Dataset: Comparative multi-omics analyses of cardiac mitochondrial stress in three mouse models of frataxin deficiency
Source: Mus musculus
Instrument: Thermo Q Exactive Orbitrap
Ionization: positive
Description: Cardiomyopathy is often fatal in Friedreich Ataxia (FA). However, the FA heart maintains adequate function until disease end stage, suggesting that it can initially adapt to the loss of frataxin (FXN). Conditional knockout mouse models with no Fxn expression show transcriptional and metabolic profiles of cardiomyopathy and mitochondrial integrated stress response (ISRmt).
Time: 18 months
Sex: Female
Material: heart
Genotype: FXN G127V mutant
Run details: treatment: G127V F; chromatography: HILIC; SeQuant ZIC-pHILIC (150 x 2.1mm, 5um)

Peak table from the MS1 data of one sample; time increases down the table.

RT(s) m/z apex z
809 180.077 3.6e4 -
809 373.322 3.4e4 -
809 172.133 3.3e4 -
810 369.250 3.7e5 -
810 422.036 2.1e5 1
810 768.034 1.1e5 1
810 559.014 7.0e4 -
810 256.101 6.0e4 -
811 571.000 1.4e5 -
811 302.054 8.9e4 -
811 825.061 7.7e4 -
811 525.030 5.9e4 -
811 150.078 4.4e4 -
811 362.119 3.4e4 -
813 565.032 1.1e5 -
813 318.059 8.3e4 -
813 529.970 5.4e4 -
813 277.103 3.5e4 -
814 509.007 1.4e5 -
814 744.083 1.0e5 1
814 554.123 6.9e4 -
814 790.013 6.1e4 -
815 370.253 7.1e4 -
818 305.001 1.7e5 -
818 402.978 1.2e5 -
818 288.048 6.5e4 -
819 572.001 4.2e4 -
819 426.992 4.0e4 -
819 330.073 3.8e4 -
819 376.119 3.5e4 -
819 424.960 3.4e4 -
821 340.081 1.6e5 -
821 529.988 1.3e5 -
821 263.028 5.3e4 -
821 510.008 4.3e4 -
821 450.019 3.4e4 -
822 189.151 3.8e4 -
823 375.115 2.1e5 -
823 316.961 5.0e4 -
823 290.098 4.5e4 -
823 191.164 4.0e4 -
824 209.129 7.1e4 -
824 263.087 5.3e4 -
824 228.171 4.1e4 -
826 627.949 4.0e4 -
828 180.045 4.8e4 -
828 195.032 4.7e4 -
828 274.015 4.7e4 -
830 298.188 2.1e5 1
830 657.124 7.3e4 1
830 303.059 7.2e4 -
830 190.157 6.3e4 -
830 161.129 4.0e4 -
830 300.984 3.5e4 -
831 307.083 1.4e5 2
831 205.155 1.4e5 -
831 404.026 6.3e4 -
831 158.165 5.2e4 -
831 749.084 4.1e4 -
832 144.138 6.0e4 -
832 249.072 5.8e4 -
834 175.144 8.6e4 -
834 651.107 4.0e4 -
834 207.078 3.9e4 -
835 637.141 5.0e4 -
835 192.050 4.1e4 -
837 259.961 4.7e4 -
839 556.139 3.6e4 -
840 218.984 9.2e4 -
840 183.975 8.5e4 -
840 240.925 5.4e4 -
841 142.948 2.3e5 -
841 604.105 1.2e5 1
841 164.930 8.4e4 -
841 262.907 7.7e4 -
841 203.007 3.3e4 -
843 193.132 4.1e4 -
845 238.038 1.5e5 -
845 288.228 7.9e4 -
845 297.917 4.8e4 -
847 277.103 5.7e4 -
847 128.954 4.5e4 -
847 279.006 4.3e4 -
847 344.109 3.4e4 -
848 668.087 4.2e5 -
849 690.069 7.7e4 -
849 590.090 4.0e4 -
853 689.066 3.6e5 -
853 669.084 1.3e5 1
853 74.119 8.6e4 -
853 711.048 8.3e4 -
853 208.075 5.0e4 -
853 705.032 4.1e4 -
853 787.041 3.9e4 -
853 74.118 3.5e4 -
853 270.148 3.3e4 -
855 333.169 6.4e4 -
856 263.087 9.7e4 -
856 128.107 9.3e4 -
857 143.118 6.8e4 -
